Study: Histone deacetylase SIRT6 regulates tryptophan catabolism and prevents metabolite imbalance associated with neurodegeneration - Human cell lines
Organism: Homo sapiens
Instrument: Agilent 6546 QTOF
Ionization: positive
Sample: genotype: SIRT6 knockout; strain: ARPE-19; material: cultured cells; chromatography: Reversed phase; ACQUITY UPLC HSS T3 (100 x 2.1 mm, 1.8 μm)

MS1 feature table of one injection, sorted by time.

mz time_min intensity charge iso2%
310.912 17.50 3.3e4 - -
174.937 17.50 3.3e4 - -
650.848 17.50 2.7e4 - -
582.861 17.50 2.7e4 - -
385.270 17.50 2.6e4 - -
326.876 17.50 2.4e4 - -
718.835 17.50 2.2e4 - -
201.232 17.50 1.9e4 - -
701.407 17.52 3.6e4 1 18
174.017 17.52 2.3e4 - -
162.906 17.52 2.0e4 - -
312.361 17.54 9.3e4 1 -
284.330 17.54 7.0e4 1 -
141.113 17.54 6.4e4 - -
131.037 17.54 4.5e4 - -
194.153 17.54 3.5e4 - -
165.113 17.54 3.0e4 - -
877.479 17.54 2.9e4 1 -
857.661 17.54 2.8e4 1 -
258.278 17.54 2.3e4 - -
113.071 17.54 2.3e4 - -
883.678 17.54 2.0e4 1 -
824.526 17.56 1.2e5 1 19
59.060 17.56 1.1e5 - -
177.134 17.56 1.0e5 - -
408.367 17.56 9.6e4 1 -
257.146 17.56 9.2e4 1 -
452.393 17.56 9.1e4 1 -
851.463 17.56 8.7e4 1 29
496.419 17.56 8.7e4 1 8
540.445 17.56 6.3e4 1 -
364.341 17.56 6.2e4 1 -
176.139 17.56 6.0e4 1 -
855.496 17.56 5.9e4 - -
584.471 17.56 4.5e4 1 -
881.511 17.56 4.3e4 1 -
879.495 17.56 4.2e4 1 -
850.541 17.56 3.9e4 1 -
512.414 17.56 3.6e4 - -
919.451 17.56 3.3e4 1 -
380.336 17.56 2.8e4 1 -
798.510 17.56 2.8e4 1 -
876.556 17.56 2.7e4 1 -
904.588 17.56 2.7e4 1 -
628.497 17.56 2.7e4 1 -
852.555 17.56 2.4e4 - -
825.447 17.56 2.3e4 1 -
874.541 17.56 2.3e4 1 -
987.438 17.56 2.2e4 1 -
253.140 17.56 2.2e4 - -
883.526 17.56 2.0e4 - -
903.494 17.56 1.9e4 1 -
482.404 17.58 7.5e4 1 -
438.378 17.58 7.3e4 1 -
394.351 17.58 6.8e4 1 -
526.430 17.58 6.2e4 1 -
139.050 17.58 5.3e4 - -
570.456 17.58 5.0e4 1 -
468.388 17.58 4.3e4 1 -
720.551 17.58 4.1e4 1 -
350.325 17.58 3.5e4 1 -
195.122 17.58 2.0e4 - -
931.733 17.60 5.2e4 1 26
194.117 17.60 4.3e4 - -
424.362 17.60 3.9e4 1 -
905.717 17.60 3.3e4 1 27
614.482 17.60 2.8e4 1 -
556.440 17.60 2.5e4 1 -
957.749 17.60 2.3e4 1 33
658.508 17.62 2.4e4 1 -
113.107 17.62 2.3e4 - -
272.258 17.65 4.7e4 - -
890.748 17.65 3.3e4 1 -
123.091 17.65 2.9e4 - -
294.239 17.65 2.8e4 - -
834.520 17.69 5.0e4 - -
782.492 17.69 4.6e4 1 -
856.501 17.69 3.4e4 - -
806.491 17.69 2.9e4 - -
105.953 17.71 5.4e4 - -
173.201 17.71 5.0e4 - -
857.511 17.71 4.1e4 1 -
810.521 17.71 2.1e4 1 -
148.060 17.73 1.5e5 1 -
812.539 17.73 1.5e5 1 17
239.105 17.73 1.5e5 1 6
103.955 17.73 1.1e5 - -
147.076 17.73 8.1e4 - -
261.087 17.73 7.0e4 - -
807.499 17.73 5.4e4 1 -
784.509 17.73 5.3e4 1 -
803.466 17.73 4.9e4 1 -
504.359 17.73 4.2e4 1 -
831.492 17.73 4.1e4 1 -
909.543 17.73 3.7e4 1 23
734.494 17.73 2.6e4 1 -
352.054 17.73 1.9e4 - -
760.510 17.75 8.0e4 1 29
330.072 17.75 7.3e4 1 -
786.525 17.75 5.3e4 1 -
